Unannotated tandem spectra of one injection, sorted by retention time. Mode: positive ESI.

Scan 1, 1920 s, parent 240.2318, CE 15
240.231: 100 / 212.077: 30 / 207.089: 30 / 199.123: 40 / 197.041: 19 / 184.014: 15 / 165.070: 16 / 160.089: 30 / 141.140: 34 / 119.085: 17 / 103.055: 33 / 100.967: 19 / 89.023: 17 / 81.070: 17

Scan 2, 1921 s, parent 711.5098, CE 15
711.506: 100 / 676.568: 15 / 596.326: 13 / 583.312: 19 / 579.477: 24 / 572.289: 22 / 556.440: 17 / 528.581: 13 / 490.487: 16 / 461.925: 18 / 450.830: 14 / 436.040: 13 / 420.367: 12 / 417.323: 13 / 410.319: 20 / 349.801: 16 / 205.125: 23 / 191.105: 16 / 135.084: 43 / 133.100: 17 / 121.075: 22 / 91.056: 15

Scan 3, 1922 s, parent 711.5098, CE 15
711.520: 32 / 711.501: 91 / 637.515: 21 / 602.038: 17 / 595.514: 21 / 594.325: 18 / 551.445: 18 / 458.360: 22 / 439.378: 16 / 346.274: 24 / 343.221: 22 / 225.130: 17 / 219.142: 28 / 207.125: 36 / 185.134: 26 / 163.147: 17 / 153.093: 100 / 151.077: 18 / 149.133: 22 / 135.084: 25 / 135.079: 20 / 91.868: 18

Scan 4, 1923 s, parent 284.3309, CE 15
284.331: 100 / 267.084: 2 / 253.062: 2 / 252.131: 2 / 240.234: 1 / 227.050: 2 / 226.948: 2 / 223.987: 2 / 214.165: 1 / 197.043: 2 / 153.076: 2 / 150.077: 3 / 115.055: 5 / 114.986: 2 / 112.916: 2 / 92.066: 3 / 92.050: 2 / 91.058: 3 / 71.050: 2 / 68.980: 2

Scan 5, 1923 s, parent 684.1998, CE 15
684.204: 17 / 430.085: 12 / 429.099: 9 / 429.085: 36 / 402.979: 9 / 360.195: 11 / 357.066: 8 / 355.068: 23 / 343.021: 12 / 342.013: 20 / 341.019: 100 / 324.987: 14 / 317.205: 15 / 317.174: 7 / 281.051: 12 / 266.997: 29 / 221.082: 18 / 207.056: 7 / 207.031: 12 / 149.045: 8 / 147.065: 22 / 73.048: 20

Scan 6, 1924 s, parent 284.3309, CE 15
284.332: 100 / 251.128: 2 / 244.117: 2 / 241.238: 1 / 237.038: 2 / 236.958: 4 / 202.120: 5 / 193.091: 2 / 193.015: 3 / 186.025: 2 / 181.064: 2 / 175.110: 1 / 165.166: 3 / 145.064: 3 / 140.076: 1 / 121.105: 4 / 110.067: 4 / 105.072: 3 / 96.920: 2

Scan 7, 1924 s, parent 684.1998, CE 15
684.199: 41 / 605.394: 25 / 430.090: 29 / 429.094: 38 / 429.080: 42 / 405.076: 30 / 400.976: 17 / 356.070: 22 / 355.071: 43 / 343.017: 29 / 342.023: 20 / 342.015: 61 / 341.020: 100 / 324.984: 20 / 318.215: 23 / 317.205: 29 / 281.047: 49 / 266.997: 24 / 221.084: 52 / 207.033: 45 / 149.043: 21 / 147.068: 34

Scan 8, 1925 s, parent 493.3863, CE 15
493.391: 98 / 486.019: 59 / 474.670: 63 / 461.791: 65 / 421.419: 75 / 404.963: 100 / 398.092: 75 / 396.134: 51 / 382.306: 55 / 382.264: 91 / 356.693: 65 / 346.361: 68 / 341.705: 79 / 333.348: 76 / 281.020: 64 / 261.292: 52 / 208.003: 67 / 179.195: 59 / 166.002: 49 / 95.086: 68 / 60.025: 67 / 53.921: 49

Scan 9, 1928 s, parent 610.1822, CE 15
610.188: 8 / 520.943: 8 / 400.984: 13 / 384.950: 8 / 357.072: 10 / 357.064: 12 / 356.070: 28 / 355.070: 100 / 326.963: 10 / 283.047: 11 / 282.055: 16 / 281.053: 43 / 277.222: 6 / 268.999: 7 / 267.996: 32 / 266.999: 54 / 266.993: 16 / 222.087: 16 / 221.084: 26 / 149.045: 15 / 147.062: 7 / 73.046: 10

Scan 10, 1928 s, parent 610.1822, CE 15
415.037: 14 / 400.987: 15 / 358.067: 13 / 357.070: 30 / 356.077: 9 / 356.071: 20 / 355.070: 100 / 283.049: 20 / 282.054: 10 / 281.050: 39 / 268.995: 20 / 267.997: 24 / 267.001: 60 / 266.995: 18 / 265.023: 15 / 223.081: 14 / 221.088: 26 / 221.082: 34 / 207.035: 8 / 202.949: 9 / 147.065: 23 / 73.047: 11

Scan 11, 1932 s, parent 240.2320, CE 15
240.232: 100 / 231.791: 35 / 222.921: 25 / 222.090: 37 / 199.827: 54 / 192.954: 39 / 182.974: 35 / 176.919: 30 / 162.127: 26 / 159.821: 41 / 144.188: 31 / 139.890: 48 / 130.994: 43 / 124.836: 22 / 123.120: 77 / 116.994: 35 / 103.914: 34 / 98.105: 56 / 91.029: 38 / 83.963: 24 / 80.023: 35 / 75.971: 61

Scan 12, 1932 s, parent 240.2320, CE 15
240.230: 100 / 213.142: 24 / 210.225: 10 / 210.151: 7 / 208.040: 10 / 194.995: 7 / 192.998: 8 / 155.988: 14 / 152.993: 8 / 145.104: 16 / 131.893: 20 / 122.080: 9 / 113.093: 22 / 102.049: 7

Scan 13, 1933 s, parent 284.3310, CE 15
284.330: 100 / 268.292: 2 / 257.055: 2 / 257.025: 1 / 240.231: 4 / 224.062: 2 / 219.085: 2 / 207.878: 2 / 202.968: 2 / 197.208: 3 / 185.161: 2 / 184.052: 5 / 181.101: 2 / 169.055: 2 / 145.847: 2 / 97.014: 1 / 81.033: 2

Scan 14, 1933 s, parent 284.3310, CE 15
284.333: 100 / 282.231: 1 / 275.129: 2 / 251.181: 2 / 244.120: 3 / 223.026: 2 / 182.783: 1 / 164.983: 2 / 152.064: 4 / 143.085: 3 / 128.989: 1 / 128.063: 2 / 68.983: 1 / 67.055: 1

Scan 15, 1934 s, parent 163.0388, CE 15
163.040: 100 / 160.869: 96 / 146.095: 47 / 138.091: 45 / 135.046: 37 / 123.116: 61 / 88.955: 40

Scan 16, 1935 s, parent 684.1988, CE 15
584.677: 12 / 551.495: 17 / 530.688: 13 / 431.079: 18 / 430.094: 10 / 430.087: 15 / 429.090: 22 / 400.985: 17 / 355.070: 19 / 343.014: 20 / 341.016: 100 / 318.211: 12 / 317.210: 46 / 317.203: 11 / 281.050: 43 / 267.006: 13 / 266.999: 30 / 221.083: 41 / 216.988: 11 / 208.031: 11 / 207.034: 35 / 147.069: 10

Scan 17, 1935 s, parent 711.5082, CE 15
711.513: 100 / 694.201: 32 / 675.572: 52 / 585.834: 29 / 566.923: 34 / 562.777: 42 / 529.960: 46 / 508.413: 31 / 458.375: 67 / 457.373: 40 / 416.886: 34 / 400.305: 55 / 389.213: 31 / 369.354: 34 / 368.704: 31 / 363.442: 45 / 332.711: 40 / 259.242: 35 / 153.092: 52 / 149.135: 42 / 149.005: 29 / 107.088: 33

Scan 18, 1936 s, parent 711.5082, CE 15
711.501: 100 / 694.660: 28 / 693.578: 24 / 676.566: 34 / 501.184: 23 / 458.314: 35 / 457.369: 43 / 411.314: 40 / 337.658: 55 / 298.205: 33 / 205.126: 31 / 187.117: 23 / 177.168: 24 / 159.117: 28 / 153.090: 22 / 139.078: 27 / 135.084: 26 / 135.080: 71 / 133.105: 33 / 121.100: 24 / 107.084: 27 / 93.069: 28

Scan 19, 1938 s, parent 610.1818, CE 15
610.175: 8 / 582.973: 14 / 415.030: 8 / 402.981: 9 / 401.987: 18 / 400.980: 12 / 390.970: 8 / 388.135: 8 / 357.063: 32 / 356.070: 35 / 355.068: 100 / 282.053: 14 / 281.050: 40 / 268.995: 21 / 267.998: 15 / 266.999: 68 / 265.019: 9 / 222.085: 9 / 221.083: 61 / 149.047: 8 / 147.066: 25 / 73.049: 18

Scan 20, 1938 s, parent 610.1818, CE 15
610.180: 16 / 543.968: 13 / 416.046: 12 / 403.975: 12 / 400.993: 17 / 400.983: 19 / 393.439: 23 / 357.072: 19 / 356.067: 36 / 355.075: 30 / 355.066: 100 / 326.964: 24 / 282.052: 28 / 281.050: 68 / 268.995: 15 / 267.999: 13 / 267.000: 58 / 221.085: 82 / 207.030: 18 / 147.065: 42 / 145.087: 14 / 73.048: 14

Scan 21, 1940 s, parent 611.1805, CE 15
491.057: 17 / 475.533: 16 / 461.937: 12 / 415.024: 17 / 401.986: 31 / 400.984: 13 / 357.069: 36 / 356.076: 50 / 356.065: 42 / 355.067: 84 / 283.045: 28 / 281.060: 14 / 281.049: 63 / 281.042: 14 / 269.003: 17 / 268.994: 15 / 266.997: 100 / 222.792: 13 / 221.085: 48 / 147.070: 23 / 74.049: 13 / 73.047: 30

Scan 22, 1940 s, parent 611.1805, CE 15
401.991: 15 / 400.981: 15 / 357.067: 72 / 357.056: 15 / 356.072: 21 / 356.067: 42 / 355.073: 64 / 355.064: 54 / 326.964: 24 / 283.262: 16 / 283.046: 32 / 282.050: 17 / 281.051: 65 / 268.002: 33 / 267.993: 15 / 266.996: 100 / 248.876: 17 / 221.088: 25 / 221.081: 52 / 147.069: 15 / 147.065: 61 / 73.048: 32

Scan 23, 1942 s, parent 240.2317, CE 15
240.235: 100 / 229.181: 22 / 228.102: 13 / 224.130: 12 / 219.858: 23 / 206.204: 21 / 205.224: 32 / 193.096: 26 / 186.137: 16 / 185.202: 17 / 181.073: 13 / 170.084: 19 / 162.837: 19 / 158.893: 22 / 127.058: 20 / 123.882: 28 / 123.103: 12 / 108.961: 12 / 97.929: 16 / 77.040: 16 / 72.017: 27 / 65.023: 23

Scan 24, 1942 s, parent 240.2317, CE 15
231.762: 43 / 230.146: 45 / 193.067: 60 / 169.068: 98 / 160.048: 62 / 147.118: 33 / 130.042: 71 / 95.087: 100 / 67.053: 71

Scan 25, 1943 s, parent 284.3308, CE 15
284.331: 100 / 248.983: 2 / 244.293: 2 / 242.301: 2 / 240.232: 2 / 234.980: 2 / 227.184: 2 / 225.004: 4 / 188.997: 2 / 186.091: 2 / 181.824: 4 / 180.080: 2 / 169.087: 2 / 160.089: 2 / 144.139: 2 / 140.908: 3 / 134.085: 1 / 125.056: 2 / 118.923: 2 / 107.084: 5 / 94.075: 2 / 66.006: 2

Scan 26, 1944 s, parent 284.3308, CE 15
284.332: 100 / 268.300: 3 / 268.093: 3 / 265.166: 2 / 252.197: 2 / 238.932: 2 / 224.022: 2 / 205.095: 2 / 204.129: 3 / 202.098: 2 / 185.039: 1 / 173.135: 2 / 170.925: 2 / 169.065: 2 / 155.092: 1 / 148.041: 1 / 144.093: 2 / 134.098: 3 / 98.987: 3 / 70.979: 1

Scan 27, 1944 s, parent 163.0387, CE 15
163.040: 43 / 158.862: 22 / 137.139: 26 / 136.046: 68 / 135.042: 100 / 133.026: 23 / 132.936: 45 / 125.968: 43 / 125.147: 23 / 122.116: 22 / 111.975: 28 / 106.083: 28 / 97.116: 68 / 88.033: 23 / 86.027: 22 / 69.081: 26 / 64.072: 22 / 57.976: 74

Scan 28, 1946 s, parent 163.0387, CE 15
116.054: 100 / 107.051: 56 / 77.040: 78

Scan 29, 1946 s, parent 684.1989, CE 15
684.196: 17 / 652.232: 16 / 558.862: 11 / 439.357: 12 / 430.079: 13 / 429.088: 37 / 400.989: 11 / 356.066: 11 / 355.073: 34 / 343.017: 17 / 342.012: 12 / 341.017: 100 / 324.987: 12 / 317.212: 13 / 317.206: 15 / 282.050: 24 / 281.053: 44 / 267.997: 11 / 266.999: 11 / 221.086: 21 / 221.079: 10 / 207.033: 31

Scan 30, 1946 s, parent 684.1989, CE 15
589.418: 18 / 472.367: 14 / 430.087: 25 / 429.087: 100 / 401.993: 12 / 400.980: 21 / 361.031: 13 / 358.074: 15 / 356.068: 19 / 355.073: 44 / 355.064: 21 / 345.337: 15 / 343.014: 24 / 341.018: 79 / 341.011: 71 / 324.982: 13 / 317.212: 68 / 267.000: 24 / 221.087: 13 / 221.082: 39 / 207.030: 22 / 147.066: 40

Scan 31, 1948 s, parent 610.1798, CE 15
610.183: 21 / 415.034: 8 / 401.984: 8 / 400.985: 24 / 357.069: 16 / 356.069: 71 / 355.071: 100 / 326.964: 20 / 283.048: 11 / 282.048: 21 / 281.053: 47 / 268.997: 19 / 268.003: 11 / 267.995: 13 / 266.998: 68 / 265.019: 11 / 250.967: 8 / 222.087: 12 / 222.078: 8 / 221.084: 97 / 147.067: 23 / 121.101: 7

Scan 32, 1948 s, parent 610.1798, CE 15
610.181: 8 / 400.985: 18 / 384.955: 7 / 357.066: 29 / 356.074: 24 / 355.069: 100 / 326.966: 12 / 285.006: 9 / 282.047: 14 / 281.050: 54 / 268.267: 7 / 268.000: 17 / 267.002: 52 / 266.994: 17 / 255.230: 10 / 252.961: 7 / 248.987: 9 / 222.084: 14 / 221.084: 56 / 149.044: 8 / 147.065: 22 / 73.048: 13

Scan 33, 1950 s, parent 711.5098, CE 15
711.512: 100 / 697.725: 24 / 687.962: 25 / 674.589: 28 / 636.455: 19 / 597.003: 21 / 526.993: 19 / 490.657: 23 / 457.373: 31 / 396.025: 21 / 376.331: 21 / 366.360: 29 / 346.286: 19 / 334.026: 18 / 329.004: 23 / 261.955: 23 / 229.752: 22 / 205.122: 27 / 175.111: 26 / 161.135: 22 / 153.090: 44 / 78.092: 25

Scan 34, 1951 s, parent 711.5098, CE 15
711.510: 100 / 685.179: 28 / 586.500: 38 / 516.048: 22 / 479.978: 23 / 458.753: 21 / 416.740: 18 / 409.319: 26 / 330.704: 17 / 264.939: 19 / 245.149: 17 / 219.140: 59 / 205.120: 24 / 201.122: 18 / 177.164: 20 / 175.112: 24 / 159.115: 19 / 153.088: 30 / 135.081: 43 / 107.085: 20 / 97.063: 22 / 67.056: 25

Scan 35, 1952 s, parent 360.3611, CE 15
360.358: 100 / 349.949: 44 / 348.202: 34 / 332.225: 36 / 323.340: 66 / 308.795: 51 / 305.030: 41 / 290.954: 39 / 290.023: 40 / 269.306: 44 / 269.192: 41 / 268.301: 60 / 241.111: 34 / 226.759: 34 / 210.808: 39 / 178.804: 33 / 161.868: 36 / 142.876: 34 / 91.056: 58 / 87.931: 42 / 77.943: 44 / 64.093: 78

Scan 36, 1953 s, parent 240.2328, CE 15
226.039: 35 / 216.148: 38 / 213.034: 31 / 211.118: 31 / 178.963: 100 / 178.076: 29 / 176.989: 71 / 122.966: 46 / 98.024: 52 / 91.055: 29 / 81.071: 62

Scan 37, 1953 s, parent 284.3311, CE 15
284.335: 100 / 269.149: 6 / 259.104: 15 / 240.226: 3 / 240.090: 5 / 239.054: 4 / 228.916: 4 / 227.137: 3 / 227.121: 5 / 226.812: 4 / 215.254: 3 / 211.059: 7 / 209.010: 4 / 185.040: 8 / 184.779: 3 / 183.173: 5 / 178.911: 4 / 150.134: 5 / 144.985: 8 / 107.085: 9 / 91.055: 7 / 84.963: 15

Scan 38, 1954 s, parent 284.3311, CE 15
284.331: 100 / 242.140: 2 / 240.232: 2 / 239.904: 2 / 228.224: 2 / 225.972: 1 / 225.024: 2 / 222.938: 2 / 213.039: 1 / 197.065: 2 / 187.089: 2 / 175.146: 4 / 165.072: 4 / 147.120: 2 / 142.934: 3 / 139.132: 2 / 120.089: 3 / 106.065: 2 / 106.062: 2 / 97.113: 2 / 68.983: 2

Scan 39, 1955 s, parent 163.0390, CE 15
163.041: 49 / 133.236: 37 / 133.027: 41 / 78.385: 50 / 77.039: 100

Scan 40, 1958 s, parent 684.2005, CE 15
684.197: 21 / 654.875: 15 / 634.973: 13 / 631.419: 14 / 490.240: 16 / 431.083: 13 / 429.090: 60 / 400.979: 12 / 357.067: 20 / 356.069: 23 / 355.073: 24 / 355.061: 12 / 343.015: 14 / 342.022: 15 / 341.017: 100 / 337.362: 12 / 317.213: 46 / 281.053: 13 / 239.908: 12 / 221.084: 37 / 207.030: 29 / 147.066: 24

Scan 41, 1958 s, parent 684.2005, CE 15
684.208: 10 / 673.244: 9 / 460.387: 8 / 431.085: 12 / 430.086: 11 / 429.087: 37 / 401.986: 8 / 400.978: 13 / 355.071: 31 / 343.012: 15 / 342.017: 21 / 341.019: 100 / 325.986: 10 / 324.987: 13 / 317.208: 15 / 285.006: 8 / 281.046: 17 / 221.088: 19 / 207.031: 13 / 149.047: 7 / 149.043: 20 / 147.067: 29

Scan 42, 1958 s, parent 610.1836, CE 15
610.182: 21 / 586.603: 13 / 544.180: 14 / 400.982: 36 / 356.079: 17 / 356.069: 55 / 355.077: 23 / 355.068: 90 / 326.954: 12 / 282.046: 14 / 281.052: 39 / 281.045: 20 / 266.998: 100 / 265.021: 31 / 251.970: 18 / 250.970: 17 / 223.081: 17 / 221.086: 57 / 221.079: 24 / 147.065: 13 / 73.048: 24 / 64.888: 13

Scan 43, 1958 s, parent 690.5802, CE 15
674.547: 31 / 673.538: 24 / 453.341: 52 / 413.314: 39 / 411.322: 24 / 203.105: 58 / 191.182: 31 / 191.177: 38 / 191.105: 50 / 189.126: 52 / 189.088: 35 / 185.095: 57 / 177.095: 37 / 177.089: 64 / 175.112: 31 / 153.092: 69 / 151.075: 100 / 149.134: 37 / 129.074: 31 / 123.116: 50 / 93.070: 26 / 81.071: 26

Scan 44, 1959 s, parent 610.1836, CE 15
435.441: 8 / 418.986: 8 / 415.044: 14 / 401.980: 14 / 400.982: 17 / 386.950: 8 / 357.071: 7 / 356.069: 25 / 355.071: 99 / 282.053: 7 / 282.048: 15 / 281.049: 49 / 267.997: 11 / 266.999: 100 / 250.967: 11 / 222.088: 10 / 221.092: 8 / 221.084: 35 / 207.032: 11 / 149.044: 9 / 147.067: 18 / 73.048: 11

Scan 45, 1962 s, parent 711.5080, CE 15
711.514: 91 / 711.499: 100 / 695.155: 25 / 535.219: 24 / 517.619: 44 / 477.107: 33 / 472.285: 22 / 471.378: 27 / 466.680: 29 / 458.396: 24 / 457.359: 23 / 374.873: 25 / 302.889: 22 / 293.330: 24 / 271.245: 33 / 265.261: 28 / 248.138: 30 / 233.953: 33 / 210.124: 24 / 189.163: 23 / 135.081: 22 / 103.075: 23

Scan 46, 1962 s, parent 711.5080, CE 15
711.518: 36 / 711.504: 79 / 702.741: 32 / 701.402: 26 / 693.592: 33 / 669.294: 23 / 654.741: 25 / 627.610: 42 / 621.634: 26 / 615.706: 21 / 571.975: 20 / 549.487: 20 / 457.364: 43 / 341.205: 23 / 325.208: 36 / 265.248: 22 / 191.106: 24 / 154.093: 24 / 153.091: 100 / 151.076: 23 / 107.084: 43 / 93.072: 21

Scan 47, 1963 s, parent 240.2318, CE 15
238.186: 31 / 213.891: 36 / 211.206: 37 / 210.919: 28 / 201.862: 24 / 185.036: 73 / 180.968: 28 / 177.974: 27 / 168.883: 78 / 158.927: 93 / 157.814: 33 / 149.927: 32 / 149.185: 37 / 142.979: 31 / 139.893: 43 / 133.101: 100 / 130.148: 33 / 112.019: 43 / 107.978: 25 / 100.974: 23 / 90.933: 37 / 62.091: 36

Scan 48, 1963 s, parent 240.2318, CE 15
240.231: 100 / 190.902: 20 / 183.177: 28 / 183.114: 22 / 182.099: 49 / 165.068: 42 / 164.985: 22 / 120.079: 42 / 85.920: 55

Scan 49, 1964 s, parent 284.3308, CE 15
284.331: 100 / 269.298: 2 / 268.081: 2 / 256.169: 3 / 253.063: 2 / 240.963: 3 / 239.931: 2 / 213.034: 1 / 200.115: 4 / 198.764: 1 / 178.030: 3 / 171.080: 3 / 169.842: 1 / 169.062: 2 / 162.085: 1 / 84.090: 2

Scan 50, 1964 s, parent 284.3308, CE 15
284.330: 100 / 273.272: 3 / 270.098: 2 / 254.076: 2 / 240.232: 4 / 238.043: 3 / 225.169: 2 / 222.910: 2 / 199.832: 1 / 199.055: 2 / 193.024: 5 / 180.083: 3 / 172.084: 2 / 168.869: 3 / 149.058: 3 / 131.048: 2 / 124.112: 3 / 51.905: 2

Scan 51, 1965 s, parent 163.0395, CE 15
163.043: 56 / 161.094: 51 / 149.932: 44 / 149.146: 82 / 138.863: 33 / 123.089: 58 / 109.114: 56 / 104.053: 38 / 93.895: 31 / 90.015: 69 / 86.040: 40 / 77.039: 53 / 71.948: 37 / 69.908: 76 / 58.927: 100

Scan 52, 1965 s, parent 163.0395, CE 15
163.042: 42 / 135.040: 42 / 133.032: 53 / 122.098: 44 / 107.970: 53 / 96.123: 50 / 93.886: 100 / 92.026: 97 / 73.048: 72

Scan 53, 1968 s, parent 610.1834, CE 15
610.180: 12 / 577.432: 17 / 469.384: 9 / 415.033: 11 / 400.982: 23 / 388.740: 11 / 373.970: 9 / 357.065: 15 / 356.076: 19 / 356.064: 17 / 355.067: 100 / 326.965: 17 / 282.049: 16 / 281.051: 56 / 268.001: 16 / 266.999: 85 / 265.018: 10 / 250.971: 9 / 221.084: 34 / 149.045: 10 / 147.069: 12 / 73.048: 12

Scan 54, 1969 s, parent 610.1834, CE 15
584.250: 7 / 571.428: 4 / 490.047: 5 / 400.980: 6 / 357.063: 21 / 356.073: 13 / 356.062: 11 / 355.069: 100 / 285.006: 5 / 282.057: 4 / 282.049: 6 / 281.049: 37 / 267.996: 11 / 266.999: 40 / 258.843: 9 / 223.080: 4 / 222.089: 8 / 221.085: 28 / 149.047: 6 / 147.068: 10 / 81.070: 6 / 73.047: 7

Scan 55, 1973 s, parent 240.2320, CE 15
240.233: 62 / 227.860: 36 / 225.126: 42 / 224.072: 39 / 209.231: 43 / 201.778: 42 / 200.158: 43 / 199.992: 42 / 184.182: 36 / 180.166: 74 / 174.808: 54 / 157.097: 36 / 156.098: 54 / 144.145: 68 / 135.887: 36 / 131.151: 38 / 130.866: 49 / 123.058: 96 / 120.866: 100 / 110.105: 41 / 93.876: 51 / 86.083: 36

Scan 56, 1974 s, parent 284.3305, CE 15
284.330: 100 / 265.201: 4 / 253.063: 2 / 241.233: 4 / 226.125: 4 / 214.040: 4 / 204.796: 2 / 196.037: 3 / 184.089: 3 / 184.037: 5 / 180.082: 8 / 178.914: 3 / 157.050: 5 / 125.000: 4 / 114.092: 2 / 98.037: 3 / 97.122: 2 / 84.960: 2

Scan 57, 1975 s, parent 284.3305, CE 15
284.331: 100 / 269.304: 2 / 244.098: 2 / 244.021: 2 / 243.059: 4 / 241.233: 2 / 240.235: 8 / 239.102: 2 / 238.276: 2 / 214.910: 2 / 200.120: 2 / 180.080: 3 / 158.923: 2 / 155.084: 2 / 147.082: 3 / 141.066: 1 / 104.035: 2 / 100.934: 1 / 96.923: 2

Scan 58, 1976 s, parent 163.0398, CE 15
163.040: 79 / 160.156: 65 / 152.079: 27 / 150.066: 100 / 142.979: 27 / 142.930: 60 / 133.843: 37 / 132.904: 63 / 91.888: 44 / 91.056: 58 / 85.088: 50 / 71.043: 44 / 57.892: 40

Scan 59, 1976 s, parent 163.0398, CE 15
145.697: 69 / 138.323: 45 / 133.029: 64 / 91.154: 100

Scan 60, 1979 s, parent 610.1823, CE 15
610.182: 14 / 478.164: 12 / 357.077: 13 / 357.068: 14 / 357.058: 12 / 356.072: 49 / 355.069: 100 / 339.040: 11 / 327.961: 9 / 326.967: 14 / 318.009: 13 / 282.051: 11 / 281.053: 22 / 281.046: 15 / 268.982: 10 / 267.998: 20 / 267.004: 36 / 266.995: 46 / 221.085: 49 / 207.031: 12 / 149.044: 10 / 147.061: 9

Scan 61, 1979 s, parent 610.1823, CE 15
475.963: 9 / 453.666: 17 / 419.926: 19 / 401.975: 9 / 400.988: 17 / 358.083: 8 / 357.083: 10 / 357.066: 38 / 356.068: 30 / 356.063: 17 / 355.073: 100 / 326.963: 8 / 299.066: 20 / 283.046: 12 / 282.049: 18 / 281.053: 61 / 268.998: 9 / 267.002: 35 / 266.993: 17 / 221.084: 38 / 149.894: 10 / 147.065: 38

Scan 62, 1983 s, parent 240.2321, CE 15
223.021: 49 / 222.951: 43 / 198.175: 51 / 191.830: 45 / 189.986: 66 / 184.168: 57 / 184.032: 45 / 179.998: 43 / 179.143: 55 / 178.837: 47 / 174.069: 36 / 147.980: 49 / 147.155: 53 / 130.893: 43 / 122.966: 100 / 121.039: 68 / 114.052: 70 / 102.034: 55 / 76.072: 68 / 71.053: 38 / 69.025: 51 / 65.058: 55

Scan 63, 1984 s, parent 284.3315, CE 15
284.329: 100 / 282.326: 6 / 273.289: 6 / 253.063: 3 / 250.772: 5 / 241.242: 6 / 240.231: 4 / 213.038: 4 / 200.031: 3 / 189.058: 4 / 185.118: 8 / 184.036: 4 / 182.939: 3 / 176.787: 5 / 175.989: 3 / 156.049: 4 / 154.902: 3 / 147.080: 4 / 141.916: 2 / 141.071: 3 / 123.082: 6 / 104.052: 5

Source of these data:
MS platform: Waters SYNAPT G2-S
